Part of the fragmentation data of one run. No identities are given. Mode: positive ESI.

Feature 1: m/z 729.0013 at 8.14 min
1) 81.031=6
2) 101.100=6
3) 115.076=5
4) 117.089=7
5) 175.132=16
6) 176.788=7
7) 184.072=4
8) 215.145=7
9) 233.174=9
10) 244.170=4
11) 357.264=6
12) 725.468=7
13) 725.602=10
14) 726.024=14
15) 726.405=6
16) 726.527=18
17) 726.894=4
18) 729.002=100

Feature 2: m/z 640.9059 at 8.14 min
1) 81.031=13
2) 87.043=31
3) 101.062=6
4) 200.123=8
5) 229.141=10
6) 254.265=7
7) 283.274=7
8) 311.292=12
9) 325.202=7
10) 455.371=6
11) 487.373=9
12) 617.405=9
13) 637.448=7
14) 637.937=29
15) 638.430=39
16) 638.532=10
17) 638.608=8
18) 640.912=100

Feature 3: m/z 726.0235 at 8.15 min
1) 117.092=50
2) 157.101=15
3) 161.134=12
4) 175.132=30
5) 186.123=20
6) 233.182=14
7) 273.192=24
8) 365.134=14
9) 621.331=12
10) 622.335=19
11) 680.460=13
12) 723.397=100
13) 723.480=27
14) 723.590=60
15) 724.389=51
16) 724.468=26
17) 724.503=22
18) 726.021=66

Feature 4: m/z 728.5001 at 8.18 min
1) 99.078=3
2) 108.086=3
3) 117.090=9
4) 175.132=3
5) 186.125=3
6) 215.145=4
7) 273.188=4
8) 302.206=2
9) 331.214=2
10) 563.373=4
11) 621.420=2
12) 679.455=3
13) 680.472=3
14) 724.966=3
15) 725.465=3
16) 726.026=11
17) 726.525=9
18) 728.500=100

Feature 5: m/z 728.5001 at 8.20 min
1) 87.043=2
2) 99.081=3
3) 117.092=7
4) 175.132=3
5) 186.126=2
6) 233.176=2
7) 244.164=2
8) 273.186=2
9) 447.291=3
10) 505.332=2
11) 621.422=2
12) 717.514=2
13) 724.973=4
14) 725.467=3
15) 725.508=2
16) 726.018=11
17) 726.527=5
18) 728.500=100

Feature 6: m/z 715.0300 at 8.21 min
1) 99.080=26
2) 101.094=25
3) 115.074=25
4) 117.092=100
5) 157.123=26
6) 175.133=62
7) 186.125=48
8) 215.144=43
9) 233.174=37
10) 244.168=42
11) 273.188=47
12) 302.209=17
13) 389.253=27
14) 447.297=41
15) 505.335=20
16) 563.375=28
17) 621.420=20
18) 679.447=21

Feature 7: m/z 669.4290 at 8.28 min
1) 87.045=23
2) 88.046=3
3) 97.063=3
4) 197.115=4
5) 200.125=4
6) 203.126=4
7) 255.160=4
8) 258.165=4
9) 261.171=3
10) 283.264=3
11) 325.198=4
12) 365.144=8
13) 646.924=3
14) 666.464=8
15) 666.881=3
16) 666.954=26
17) 667.448=31
18) 669.429=100

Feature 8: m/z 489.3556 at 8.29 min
1) 81.072=4
2) 84.051=4
3) 123.111=5
4) 160.084=4
5) 177.113=3
6) 183.206=4
7) 207.098=3
8) 212.050=3
9) 230.256=3
10) 233.116=46
11) 234.115=5
12) 235.134=10
13) 236.076=3
14) 251.132=3
15) 386.346=3
16) 487.322=4
17) 487.373=22
18) 489.354=100

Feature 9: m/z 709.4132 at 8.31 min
1) 117.093=2
2) 184.073=1
3) 233.177=2
4) 337.109=4
5) 365.141=7
6) 579.277=3
7) 651.337=2
8) 653.352=5
9) 654.354=1
10) 702.508=1
11) 707.396=34
12) 709.414=100

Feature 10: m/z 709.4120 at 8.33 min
1) 87.041=2
2) 175.133=5
3) 200.121=3
4) 233.170=3
5) 337.107=3
6) 338.102=3
7) 365.133=14
8) 366.137=3
9) 551.278=3
10) 579.279=3
11) 580.277=3
12) 651.332=4
13) 653.352=4
14) 706.460=2
15) 706.964=2
16) 707.395=39
17) 707.473=7
18) 709.416=100

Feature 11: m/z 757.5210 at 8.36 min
1) 117.089=4
2) 175.132=2
3) 244.164=1
4) 255.157=1
5) 273.188=6
6) 302.709=1
7) 313.197=2
8) 331.209=2
9) 365.128=1
10) 371.240=2
11) 389.253=2
12) 447.290=2
13) 505.347=2
14) 563.373=2
15) 679.459=1
16) 755.046=16
17) 755.542=11
18) 757.520=100

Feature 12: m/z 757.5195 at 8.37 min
1) 101.095=2
2) 117.090=3
3) 175.132=3
4) 186.124=4
5) 215.147=2
6) 233.177=1
7) 273.184=2
8) 302.214=2
9) 389.253=2
10) 447.296=2
11) 505.342=1
12) 563.378=2
13) 621.419=2
14) 747.042=1
15) 747.528=2
16) 755.042=18
17) 755.546=10
18) 757.519=100

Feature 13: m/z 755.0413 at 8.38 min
1) 117.089=39
2) 175.132=23
3) 215.144=11
4) 233.172=21
5) 273.177=12
6) 302.208=13
7) 331.216=15
8) 389.255=27
9) 390.258=13
10) 447.295=18
11) 505.336=20
12) 563.373=18
13) 621.413=23
14) 679.457=12
15) 737.502=21
16) 746.535=19
17) 752.557=18
18) 755.042=100

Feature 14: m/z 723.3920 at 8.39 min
1) 101.097=14
2) 108.085=19
3) 115.075=27
4) 117.090=59
5) 166.128=22
6) 175.134=40
7) 215.141=15
8) 233.175=13
9) 309.226=13
10) 337.101=16
11) 425.328=21
12) 541.396=14
13) 668.339=14
14) 720.495=16
15) 721.431=13
16) 721.489=39
17) 721.589=28
18) 723.395=100

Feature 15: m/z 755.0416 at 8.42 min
1) 99.080=12
2) 115.077=10
3) 117.092=16
4) 157.103=10
5) 175.131=20
6) 186.122=17
7) 215.145=17
8) 244.166=16
9) 273.187=16
10) 331.228=10
11) 365.136=9
12) 389.251=17
13) 447.300=9
14) 505.337=18
15) 563.382=15
16) 621.423=9
17) 746.523=11
18) 755.046=100

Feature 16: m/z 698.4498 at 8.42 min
1) 87.045=22
2) 88.049=2
3) 166.093=3
4) 184.073=2
5) 200.122=4
6) 203.130=4
7) 258.161=4
8) 261.171=2
9) 337.106=2
10) 341.186=3
11) 649.410=2
12) 675.452=3
13) 676.451=2
14) 695.458=3
15) 695.522=2
16) 695.975=24
17) 696.477=20
18) 698.452=100

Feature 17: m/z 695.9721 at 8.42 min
1) 81.026=8
2) 87.044=100
3) 101.098=8
4) 117.085=7
5) 145.087=19
6) 200.133=8
7) 203.129=18
8) 227.121=8
9) 233.173=12
10) 287.189=12
11) 338.111=9
12) 591.372=9
13) 646.451=8
14) 692.442=8
15) 693.449=13
16) 693.482=10
17) 693.992=8
18) 695.975=77

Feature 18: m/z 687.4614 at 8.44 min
1) 81.031=23
2) 87.044=100
3) 88.049=12
4) 101.093=7
5) 117.092=15
6) 133.091=9
7) 175.137=14
8) 200.123=26
9) 201.121=6
10) 203.130=18
11) 229.144=27
12) 233.174=13
13) 245.157=7
14) 258.157=9
15) 261.168=10
16) 684.579=6
17) 685.432=15
18) 685.472=12

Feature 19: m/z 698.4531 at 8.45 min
1) 81.031=2
2) 87.044=14
3) 117.094=2
4) 200.123=4
5) 203.127=3
6) 206.141=2
7) 229.143=3
8) 258.174=2
9) 287.187=2
10) 311.296=2
11) 319.210=2
12) 337.103=2
13) 675.445=2
14) 675.955=2
15) 695.542=3
16) 695.976=31
17) 696.476=21
18) 698.452=100

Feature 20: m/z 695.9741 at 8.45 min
1) 87.044=100
2) 117.094=8
3) 145.087=11
4) 175.138=11
5) 200.119=6
6) 203.125=6
7) 229.143=6
8) 313.193=7
9) 316.202=6
10) 359.198=6
11) 503.339=7
12) 533.292=6
13) 675.446=16
14) 675.951=6
15) 693.320=6
16) 693.526=13
17) 693.994=7
18) 695.972=80

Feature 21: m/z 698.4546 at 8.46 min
1) 87.045=21
2) 117.091=3
3) 177.163=2
4) 200.125=4
5) 203.127=2
6) 217.195=2
7) 258.163=5
8) 287.190=2
9) 417.247=2
10) 461.319=2
11) 675.448=4
12) 675.959=2
13) 695.409=4
14) 695.541=2
15) 695.970=29
16) 696.475=17
17) 696.670=2
18) 698.453=100

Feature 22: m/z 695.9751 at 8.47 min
1) 87.043=90
2) 101.060=11
3) 115.076=14
4) 117.090=16
5) 149.138=13
6) 203.127=25
7) 229.136=11
8) 258.161=31
9) 287.187=10
10) 417.250=13
11) 429.287=14
12) 533.325=17
13) 675.440=19
14) 676.982=11
15) 692.477=16
16) 693.455=13
17) 693.500=28
18) 695.973=100

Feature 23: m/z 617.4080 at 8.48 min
1) 89.061=5
2) 157.121=9
3) 177.118=7
4) 276.199=6
5) 319.255=5
6) 337.114=10
7) 359.181=5
8) 400.276=5
9) 411.371=7
10) 553.482=5
11) 573.377=8
12) 614.445=7
13) 614.919=11
14) 615.370=7
15) 615.430=29
16) 615.515=7
17) 615.570=8
18) 617.407=100

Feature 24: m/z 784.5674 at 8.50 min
1) 117.091=84
2) 175.132=24
3) 186.125=12
4) 233.178=12
5) 273.185=25
6) 331.212=15
7) 445.226=16
8) 505.331=25
9) 698.435=11
10) 775.564=17
11) 780.450=10
12) 781.480=17
13) 781.510=16
14) 781.576=21
15) 781.631=11
16) 782.091=14
17) 782.563=11
18) 784.566=100

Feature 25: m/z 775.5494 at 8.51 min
1) 115.074=28
2) 117.090=92
3) 118.093=22
4) 175.134=79
5) 184.077=20
6) 186.122=36
7) 215.146=100
8) 233.168=36
9) 244.166=50
10) 273.192=54
11) 302.208=28
12) 337.099=21
13) 447.292=36
14) 505.341=30
15) 563.392=21
16) 621.420=29
17) 693.991=40
18) 737.507=27

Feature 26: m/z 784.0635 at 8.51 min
1) 81.031=14
2) 117.090=48
3) 175.132=28
4) 215.145=18
5) 243.158=15
6) 244.164=15
7) 260.231=18
8) 273.186=47
9) 389.254=11
10) 588.542=16
11) 621.425=13
12) 661.459=16
13) 679.454=11
14) 776.063=16
15) 780.466=27
16) 781.487=15
17) 781.581=21
18) 784.059=100

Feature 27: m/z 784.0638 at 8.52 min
1) 99.081=11
2) 117.090=26
3) 175.132=23
4) 233.177=10
5) 244.168=13
6) 260.236=13
7) 291.213=10
8) 302.207=16
9) 447.290=11
10) 505.338=20
11) 563.391=13
12) 679.468=12
13) 737.490=11
14) 750.584=11
15) 780.458=11
16) 781.583=19
17) 782.084=14
18) 784.067=100

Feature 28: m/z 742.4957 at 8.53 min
1) 87.045=9
2) 99.081=12
3) 117.092=12
4) 175.131=12
5) 258.162=10
6) 302.211=12
7) 305.877=12
8) 325.216=9
9) 337.106=12
10) 389.249=9
11) 438.290=9
12) 505.332=10
13) 719.492=10
14) 739.582=13
15) 740.014=14
16) 740.518=17
17) 740.586=12
18) 742.497=100

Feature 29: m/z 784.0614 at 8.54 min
1) 117.091=24
2) 175.134=28
3) 233.175=10
4) 244.164=14
5) 273.192=21
6) 389.252=13
7) 447.298=10
8) 505.335=18
9) 563.383=17
10) 621.415=12
11) 737.516=13
12) 750.598=18
13) 775.550=11
14) 776.052=12
15) 776.556=10
16) 780.460=20
17) 781.566=12
18) 784.062=100

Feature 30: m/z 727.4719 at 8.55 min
1) 81.031=6
2) 87.044=33
3) 101.094=3
4) 108.086=6
5) 115.076=3
6) 117.092=29
7) 157.117=5
8) 175.132=12
9) 200.121=4
10) 203.127=5
11) 233.176=9
12) 258.162=5
13) 679.463=4
14) 704.487=4
15) 725.002=23
16) 725.504=17
17) 725.827=4
18) 727.474=100

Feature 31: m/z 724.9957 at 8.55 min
1) 87.044=91
2) 99.080=15
3) 115.073=18
4) 117.090=56
5) 166.129=20
6) 175.134=21
7) 200.128=8
8) 203.127=14
9) 217.179=13
10) 229.145=9
11) 233.177=11
12) 320.248=9
13) 337.101=13
14) 349.267=9
15) 704.481=11
16) 704.960=16
17) 721.514=16
18) 724.993=100

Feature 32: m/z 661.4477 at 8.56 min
1) 81.032=8
2) 87.043=9
3) 99.080=6
4) 101.097=9
5) 137.062=5
6) 157.119=13
7) 206.134=18
8) 264.183=7
9) 276.781=5
10) 295.253=5
11) 309.289=7
12) 321.208=5
13) 403.245=6
14) 404.207=5
15) 658.463=9
16) 658.991=13
17) 659.485=27
18) 661.450=100

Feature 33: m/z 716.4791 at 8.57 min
1) 81.030=15
2) 87.044=100
3) 99.079=11
4) 101.094=9
5) 117.092=14
6) 145.087=10
7) 200.125=26
8) 203.126=27
9) 229.141=7
10) 233.166=15
11) 258.162=9
12) 261.172=26
13) 262.256=22
14) 535.490=9
15) 696.541=9
16) 712.976=13
17) 713.482=9
18) 716.473=8

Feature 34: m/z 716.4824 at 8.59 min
1) 81.032=18
2) 87.044=100
3) 117.089=9
4) 175.135=16
5) 200.122=46
6) 229.146=8
7) 233.175=8
8) 241.221=9
9) 258.164=12
10) 261.170=19
11) 282.283=9
12) 287.191=10
13) 337.107=11
14) 395.269=7
15) 697.177=8
16) 703.311=8
17) 713.530=12
18) 716.492=7

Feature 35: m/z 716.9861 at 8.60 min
1) 81.031=17
2) 87.044=100
3) 117.094=22
4) 175.135=17
5) 200.120=22
6) 201.123=13
7) 203.132=33
8) 229.146=21
9) 230.142=16
10) 233.170=15
11) 261.167=13
12) 287.682=12
13) 309.172=14
14) 316.221=12
15) 319.212=15
16) 337.109=16
17) 713.466=14
18) 713.525=11

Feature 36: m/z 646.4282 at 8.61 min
1) 99.080=6
2) 117.090=8
3) 157.120=12
4) 177.119=7
5) 215.170=5
6) 233.178=13
7) 234.177=6
8) 251.059=6
9) 264.182=5
10) 317.140=5
11) 337.103=79
12) 643.448=14
13) 643.940=26
14) 643.998=6
15) 644.397=6
16) 644.458=13
17) 644.544=7
18) 646.427=100

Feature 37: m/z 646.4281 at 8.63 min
1) 87.042=5
2) 99.080=5
3) 137.010=4
4) 146.112=4
5) 157.123=6
6) 175.133=4
7) 235.163=8
8) 293.209=5
9) 295.189=4
10) 336.771=4
11) 337.106=51
12) 624.411=4
13) 643.459=7
14) 643.597=5
15) 643.946=25
16) 644.387=4
17) 644.455=19
18) 646.428=100

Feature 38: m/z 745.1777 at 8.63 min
1) 117.090=12
2) 233.176=10
3) 273.187=7
4) 380.253=7
5) 389.250=6
6) 429.287=7
7) 438.788=7
8) 447.294=10
9) 467.804=6
10) 554.384=7
11) 563.377=8
12) 679.469=6
13) 737.504=12
14) 737.855=7
15) 741.573=7
16) 743.192=15
17) 743.537=22
18) 745.184=100

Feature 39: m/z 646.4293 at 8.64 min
1) 99.080=9
2) 101.097=9
3) 108.088=6
4) 157.120=9
5) 206.140=7
6) 235.164=15
7) 331.206=5
8) 337.104=100
9) 338.109=7
10) 365.136=6
11) 371.231=5
12) 643.392=5
13) 643.456=12
14) 643.951=37
15) 644.385=11
16) 644.457=16
17) 644.572=6
18) 646.426=98

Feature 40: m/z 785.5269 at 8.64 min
1) 99.079=6
2) 115.074=5
3) 117.092=9
4) 157.104=7
5) 175.134=9
6) 244.163=8
7) 337.109=15
8) 360.250=8
9) 471.311=9
10) 505.337=11
11) 679.468=10
12) 737.499=9
13) 781.579=6
14) 782.585=6
15) 783.047=6
16) 783.492=6
17) 783.573=16
18) 785.534=100

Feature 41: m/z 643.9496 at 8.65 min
1) 81.032=21
2) 89.061=26
3) 115.075=19
4) 157.123=48
5) 195.993=22
6) 215.166=20
7) 235.159=36
8) 337.099=19
9) 477.356=24
10) 545.363=19
11) 623.928=21
12) 629.480=22
13) 640.412=49
14) 640.914=30
15) 641.412=55
16) 641.482=46
17) 641.916=30
18) 643.953=100

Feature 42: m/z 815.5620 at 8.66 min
1) 87.043=3
2) 99.083=5
3) 115.073=4
4) 117.091=9
5) 215.147=4
6) 242.282=3
7) 264.262=4
8) 265.271=4
9) 302.204=5
10) 337.103=6
11) 389.243=5
12) 447.290=4
13) 679.452=4
14) 811.571=4
15) 812.574=7
16) 813.081=20
17) 813.585=28
18) 815.564=100

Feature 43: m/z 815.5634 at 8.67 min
1) 117.090=5
2) 118.092=3
3) 175.127=3
4) 215.147=5
5) 233.171=2
6) 267.177=3
7) 273.182=3
8) 291.212=2
9) 302.205=3
10) 389.257=2
11) 438.288=2
12) 481.377=2
13) 811.475=3
14) 812.506=3
15) 813.080=17
16) 813.477=3
17) 813.588=24
18) 815.562=100

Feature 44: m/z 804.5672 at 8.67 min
1) 99.081=21
2) 117.090=76
3) 157.128=19
4) 175.133=100
5) 176.135=21
6) 177.015=21
7) 186.127=24
8) 215.147=39
9) 233.173=33
10) 244.167=28
11) 273.191=18
12) 299.729=22
13) 302.210=21
14) 389.253=25
15) 447.308=23
16) 506.333=19
17) 679.472=18
18) 801.577=21

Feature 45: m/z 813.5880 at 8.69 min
1) 99.079=15
2) 117.091=67
3) 175.130=14
4) 215.153=14
5) 233.175=24
6) 302.206=15
7) 313.193=12
8) 337.106=30
9) 447.297=17
10) 505.337=16
11) 563.378=21
12) 621.427=15
13) 805.070=12
14) 809.461=20
15) 810.479=16
16) 810.597=13
17) 811.599=14
18) 813.588=100

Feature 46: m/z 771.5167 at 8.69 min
1) 87.044=14
2) 117.092=6
3) 175.133=4
4) 186.118=8
5) 233.176=6
6) 273.186=5
7) 287.190=4
8) 291.213=6
9) 337.102=5
10) 505.340=7
11) 719.987=5
12) 749.023=8
13) 767.504=8
14) 768.512=4
15) 768.555=7
16) 769.039=13
17) 769.541=15
18) 771.515=100

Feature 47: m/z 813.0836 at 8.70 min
1) 81.031=10
2) 115.070=13
3) 117.092=29
4) 175.134=14
5) 186.124=18
6) 233.172=15
7) 244.165=11
8) 270.704=10
9) 273.190=14
10) 389.250=11
11) 447.290=23
12) 505.333=9
13) 563.392=11
14) 621.421=13
15) 795.538=10
16) 809.463=9
17) 811.105=13
18) 813.081=100

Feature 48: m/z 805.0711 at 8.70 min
1) 81.031=25
2) 99.080=29
3) 101.095=21
4) 117.091=100
5) 175.133=92
6) 186.123=44
7) 215.147=49
8) 233.174=22
9) 244.166=56
10) 273.188=56
11) 291.219=24
12) 355.030=62
13) 389.259=34
14) 447.293=34
15) 505.331=29
16) 563.378=36
17) 679.457=26
18) 737.496=24

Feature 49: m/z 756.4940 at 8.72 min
1) 87.044=17
2) 88.048=2
3) 99.078=2
4) 117.090=2
5) 200.123=3
6) 203.129=5
7) 258.168=2
8) 287.183=2
9) 337.105=4
10) 445.238=2
11) 711.952=2
12) 733.484=3
13) 733.989=4
14) 734.497=3
15) 754.017=33
16) 754.421=2
17) 754.518=22
18) 756.494=100

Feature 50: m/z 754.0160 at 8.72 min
1) 81.034=8
2) 87.043=68
3) 145.085=9
4) 203.130=13
5) 229.144=10
6) 255.155=8
7) 258.165=10
8) 261.173=9
9) 337.103=45
10) 338.114=8
11) 365.140=10
12) 704.453=7
13) 733.487=17
14) 734.001=16
15) 751.535=27
16) 751.580=13
17) 752.029=24
18) 754.011=100

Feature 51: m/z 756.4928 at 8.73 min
1) 81.029=2
2) 87.043=16
3) 117.089=3
4) 175.131=3
5) 203.126=2
6) 337.103=12
7) 338.101=3
8) 591.370=2
9) 596.389=2
10) 707.459=3
11) 733.489=4
12) 733.999=3
13) 734.503=2
14) 753.479=2
15) 753.569=2
16) 754.016=37
17) 754.520=25
18) 756.495=100

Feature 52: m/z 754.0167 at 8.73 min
1) 87.044=78
2) 117.090=9
3) 166.129=10
4) 200.122=8
5) 203.129=18
6) 244.170=6
7) 337.104=26
8) 365.138=9
9) 399.242=9
10) 417.247=6
11) 475.286=7
12) 733.481=12
13) 734.002=18
14) 734.991=7
15) 751.545=19
16) 752.040=15
17) 752.507=6
18) 754.016=100

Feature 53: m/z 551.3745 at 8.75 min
1) 117.094=12
2) 149.097=5
3) 157.103=4
4) 186.123=4
5) 203.002=4
6) 233.181=8
7) 244.174=6
8) 247.837=4
9) 274.182=4
10) 282.276=4
11) 298.286=5
12) 298.347=6
13) 389.249=4
14) 430.295=5
15) 447.291=6
16) 541.420=4
17) 549.367=4
18) 551.372=100

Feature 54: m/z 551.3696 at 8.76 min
1) 81.031=8
2) 99.082=7
3) 117.091=12
4) 273.192=6
5) 282.285=9
6) 295.276=6
7) 296.260=7
8) 298.350=11
9) 351.227=7
10) 380.247=6
11) 389.258=7
12) 409.268=6
13) 467.299=5
14) 505.332=8
15) 524.673=5
16) 548.402=10
17) 549.435=7
18) 551.370=100

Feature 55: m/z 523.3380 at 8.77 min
1) 87.119=6
2) 115.079=5
3) 125.082=7
4) 190.899=12
5) 209.916=7
6) 223.133=6
7) 225.215=5
8) 254.121=6
9) 261.135=4
10) 272.327=5
11) 298.350=6
12) 300.059=8
13) 445.205=5
14) 488.466=6
15) 520.411=6
16) 521.370=11
17) 521.412=13
18) 523.341=100

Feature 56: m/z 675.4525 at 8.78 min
1) 81.033=5
2) 87.042=4
3) 99.079=8
4) 215.163=4
5) 257.168=4
6) 337.067=5
7) 337.104=46
8) 338.100=4
9) 342.783=4
10) 365.135=66
11) 366.142=13
12) 375.222=4
13) 661.457=4
14) 672.466=4
15) 672.514=4
16) 672.964=17
17) 673.473=15
18) 675.454=100

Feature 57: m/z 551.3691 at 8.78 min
1) 97.101=5
2) 101.072=4
3) 115.972=4
4) 117.091=4
5) 166.094=4
6) 186.127=10
7) 211.142=4
8) 273.189=6
9) 296.259=7
10) 298.344=9
11) 299.359=5
12) 447.288=6
13) 467.310=4
14) 511.933=4
15) 535.460=5
16) 549.366=4
17) 549.474=5
18) 551.373=100

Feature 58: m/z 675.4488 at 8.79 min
1) 99.082=10
2) 117.089=7
3) 157.122=6
4) 206.142=8
5) 233.172=3
6) 235.159=9
7) 264.181=4
8) 337.106=43
9) 365.137=66
10) 366.139=7
11) 427.269=4
12) 652.446=7
13) 672.437=5
14) 672.493=5
15) 672.972=25
16) 673.393=4
17) 673.470=30
18) 675.451=100

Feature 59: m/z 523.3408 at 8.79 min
1) 97.103=4
2) 107.968=3
3) 123.119=3
4) 155.110=3
5) 171.136=3
6) 172.106=4
7) 183.124=6
8) 184.891=3
9) 221.137=4
10) 282.873=3
11) 294.017=3
12) 305.081=3
13) 352.792=3
14) 387.263=3
15) 507.410=6
16) 520.392=5
17) 521.424=9
18) 523.345=100

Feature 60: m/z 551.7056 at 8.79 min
1) 87.044=11
2) 183.109=12
3) 197.121=9
4) 203.125=10
5) 215.089=8
6) 229.106=9
7) 231.121=8
8) 233.178=9
9) 298.344=29
10) 388.003=9
11) 389.244=10
12) 409.265=12
13) 438.280=12
14) 487.366=9
15) 506.463=8
16) 517.930=11
17) 549.418=10
18) 551.708=100

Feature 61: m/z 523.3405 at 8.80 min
1) 87.043=2
2) 168.080=3
3) 190.904=7
4) 208.908=3
5) 219.136=3
6) 235.128=3
7) 255.070=3
8) 260.209=3
9) 284.809=3
10) 405.384=2
11) 416.251=3
12) 486.502=3
13) 490.351=2
14) 491.362=2
15) 507.385=3
16) 520.408=6
17) 521.386=6
18) 523.340=100

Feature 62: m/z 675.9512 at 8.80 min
1) 87.043=5
2) 337.106=55
3) 365.136=100
4) 652.441=7
5) 672.453=5
6) 672.976=15
7) 673.478=26
8) 673.976=10
9) 675.950=61

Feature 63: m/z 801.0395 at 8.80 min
1) 87.043=39
2) 99.080=65
3) 115.075=54
4) 117.090=91
5) 175.132=100
6) 186.123=38
7) 215.146=56
8) 244.165=80
9) 273.185=45
10) 302.206=43
11) 389.255=46
12) 447.293=64
13) 505.336=57
14) 563.376=57
15) 621.416=39
16) 679.455=45
17) 737.497=58
18) 801.044=89

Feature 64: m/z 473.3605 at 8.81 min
1) 80.951=13
2) 109.103=16
3) 147.115=24
4) 217.118=10
5) 244.052=11
6) 253.196=18
7) 276.158=16
8) 304.296=11
9) 304.949=14
10) 309.130=12
11) 337.112=27
12) 363.168=14
13) 411.381=14
14) 421.254=13
15) 429.375=24
16) 430.373=11
17) 453.365=13
18) 471.328=100

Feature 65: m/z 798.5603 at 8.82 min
1) 87.043=86
2) 99.079=57
3) 101.096=49
4) 108.086=29
5) 115.072=41
6) 117.089=60
7) 175.130=100
8) 233.173=80
9) 244.168=35
10) 447.292=35
11) 563.380=28
12) 745.174=33
13) 794.486=25
14) 795.547=54
15) 795.609=30
16) 796.607=24
17) 797.050=33
18) 798.570=95

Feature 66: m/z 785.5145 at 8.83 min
1) 87.043=19
2) 99.080=6
3) 145.087=5
4) 184.074=6
5) 203.127=4
6) 229.142=6
7) 233.168=4
8) 337.105=6
9) 371.234=5
10) 762.513=7
11) 763.011=5
12) 763.509=10
13) 764.507=4
14) 782.069=4
15) 782.933=4
16) 783.033=24
17) 783.537=24
18) 785.512=100

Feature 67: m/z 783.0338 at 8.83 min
1) 81.031=18
2) 87.044=59
3) 145.085=9
4) 165.090=11
5) 261.172=12
6) 349.144=9
7) 762.510=31
8) 763.006=12
9) 763.522=10
10) 764.013=16
11) 779.024=11
12) 779.456=15
13) 779.537=26
14) 780.470=12
15) 780.552=23
16) 781.067=11
17) 781.502=12
18) 783.043=100

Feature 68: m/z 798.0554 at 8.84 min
1) 81.033=30
2) 99.082=31
3) 115.074=59
4) 117.093=100
5) 157.120=38
6) 173.119=25
7) 175.132=64
8) 233.174=88
9) 262.199=34
10) 291.216=30
11) 349.263=26
12) 505.336=26
13) 777.542=75
14) 778.047=44
15) 794.505=37
16) 795.553=39
17) 796.553=45
18) 798.060=65

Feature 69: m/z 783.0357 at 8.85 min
1) 87.044=83
2) 115.074=9
3) 200.124=13
4) 203.126=19
5) 319.211=8
6) 341.200=8
7) 473.268=9
8) 502.268=8
9) 733.485=12
10) 762.511=11
11) 763.010=30
12) 763.511=13
13) 779.479=10
14) 779.529=10
15) 780.506=11
16) 780.566=12
17) 781.061=18
18) 783.036=100

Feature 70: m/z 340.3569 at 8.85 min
1) 83.090=4
2) 88.074=3
3) 94.075=3
4) 97.102=10
5) 105.033=8
6) 130.109=4
7) 135.118=4
8) 154.121=3
9) 155.083=4
10) 163.076=22
11) 184.169=4
12) 200.193=4
13) 304.307=4
14) 322.325=5
15) 338.061=4
16) 338.112=47
17) 338.351=14
18) 340.357=100

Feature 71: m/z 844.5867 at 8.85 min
1) 101.069=3
2) 117.091=12
3) 175.134=3
4) 282.282=4
5) 337.116=6
6) 365.132=7
7) 447.293=4
8) 684.644=4
9) 737.502=3
10) 807.939=3
11) 808.000=14
12) 840.898=4
13) 841.119=3
14) 841.233=3
15) 841.576=11
16) 842.102=20
17) 842.610=24
18) 844.583=100

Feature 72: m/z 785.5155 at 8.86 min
1) 81.032=2
2) 87.045=13
3) 145.090=3
4) 200.118=2
5) 203.127=5
6) 229.145=4
7) 233.173=2
8) 258.161=3
9) 417.250=2
10) 473.276=2
11) 762.514=4
12) 763.014=3
13) 763.537=3
14) 782.575=2
15) 782.861=3
16) 783.035=34
17) 783.540=33
18) 785.515=100

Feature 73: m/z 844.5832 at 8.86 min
1) 117.092=6
2) 175.134=3
3) 233.176=3
4) 337.105=3
5) 365.136=4
6) 389.253=2
7) 675.979=3
8) 679.459=2
9) 684.646=2
10) 808.005=11
11) 840.901=3
12) 841.237=2
13) 841.569=7
14) 841.635=3
15) 841.887=2
16) 842.103=14
17) 842.607=18
18) 844.580=100

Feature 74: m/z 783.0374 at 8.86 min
1) 87.044=84
2) 101.095=6
3) 117.092=7
4) 200.121=8
5) 203.127=7
6) 233.172=7
7) 255.160=12
8) 733.489=17
9) 733.995=6
10) 734.483=8
11) 762.511=28
12) 763.014=13
13) 763.517=11
14) 779.511=7
15) 780.567=12
16) 781.055=14
17) 781.514=9
18) 783.037=100

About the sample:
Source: Homo sapiens
MS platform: maXis
Study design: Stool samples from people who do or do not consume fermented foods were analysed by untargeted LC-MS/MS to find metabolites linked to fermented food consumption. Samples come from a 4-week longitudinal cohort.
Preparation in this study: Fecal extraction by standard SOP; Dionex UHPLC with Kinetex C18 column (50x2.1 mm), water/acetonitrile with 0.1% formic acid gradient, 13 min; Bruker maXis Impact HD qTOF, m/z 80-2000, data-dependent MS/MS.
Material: feces
Study: Danone fermentation study
MassIVE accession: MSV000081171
